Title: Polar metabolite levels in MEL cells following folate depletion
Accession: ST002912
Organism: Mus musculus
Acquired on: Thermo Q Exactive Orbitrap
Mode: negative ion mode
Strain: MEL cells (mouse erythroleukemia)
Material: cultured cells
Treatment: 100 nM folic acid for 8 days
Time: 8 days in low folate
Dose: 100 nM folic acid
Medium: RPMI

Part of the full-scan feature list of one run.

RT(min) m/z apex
2.02 331.193 5.3e4
2.05 305.198 4.4e5
2.05 240.161 4.0e5
2.05 283.192 2.7e5
2.05 301.158 1.6e5
2.05 214.182 1.6e5
2.05 359.151 1.5e5
2.05 301.146 1.4e5
2.05 199.044 1.3e5
2.05 211.098 1.2e5
2.05 167.108 8.4e4
2.05 375.183 7.3e4
2.05 389.161 6.3e4
2.05 343.214 6.2e4
2.05 170.119 5.8e4
2.07 239.093 4.7e5
2.07 89.043 2.7e5
2.07 291.182 2.0e5
2.07 244.096 1.5e5
2.07 169.124 1.5e5
2.07 180.047 1.3e5
2.07 238.109 1.1e5
2.07 178.067 1.0e5
2.07 227.130 8.4e4
2.07 958.525 6.9e4
2.07 333.193 5.7e4
2.07 335.224 5.4e4
2.10 141.093 2.3e5
2.10 331.141 1.3e5
2.10 139.077 1.2e5
2.10 201.150 8.6e4
2.10 351.035 7.6e4
2.10 153.092 6.2e4
2.10 489.199 6.1e4
2.10 85.005 5.8e4
2.10 145.124 5.0e4
2.10 267.125 4.0e4
2.10 256.102 3.6e4
2.12 185.119 1.6e5
2.12 245.140 1.4e5
2.12 83.014 1.2e5
2.12 155.108 1.1e5
2.12 204.974 8.4e4
2.12 495.282 8.2e4
2.12 341.282 6.9e4
2.12 277.157 6.1e4
2.12 233.083 5.9e4
2.12 267.088 5.8e4
2.12 225.008 4.6e4
2.12 253.109 4.6e4
2.14 243.172 1.8e5
2.14 524.245 1.6e5
2.14 159.085 1.4e5
2.14 213.023 1.2e5
2.14 213.114 1.0e5
2.14 152.535 9.6e4
2.14 269.177 8.0e4
2.14 258.118 6.8e4
2.14 319.177 6.1e4
2.14 193.087 5.5e4
2.14 263.129 4.3e4
2.14 339.328 3.4e4
2.17 171.103 4.3e5
2.17 215.111 4.3e5
2.17 228.161 4.0e5
2.17 170.029 3.1e5
2.17 344.037 2.4e5
2.17 481.267 2.3e5
2.17 360.241 1.6e5
2.17 281.161 1.5e5
2.17 431.231 1.3e5
2.17 378.243 1.2e5
2.17 285.127 1.0e5
2.17 229.109 8.8e4
2.17 161.061 6.4e4
2.17 514.675 5.6e4
2.17 225.114 4.9e4
2.17 872.608 3.5e4
2.19 214.146 3.6e5
2.19 111.045 3.4e5
2.19 127.077 3.1e5
2.19 145.087 2.7e5
2.19 315.183 2.2e5
2.19 237.077 2.1e5
2.19 183.103 2.0e5
2.19 467.252 2.0e5
2.19 255.033 2.0e5
2.19 372.158 2.0e5
2.19 159.103 1.9e5
2.19 163.077 1.9e5
2.19 199.098 1.8e5
2.19 215.093 1.5e5
2.19 227.093 1.4e5
2.19 169.088 1.4e5
2.19 175.098 1.3e5
2.19 172.135 1.3e5
2.19 453.236 1.3e5
2.19 243.125 1.2e5
2.19 216.071 1.1e5
2.19 255.161 1.1e5
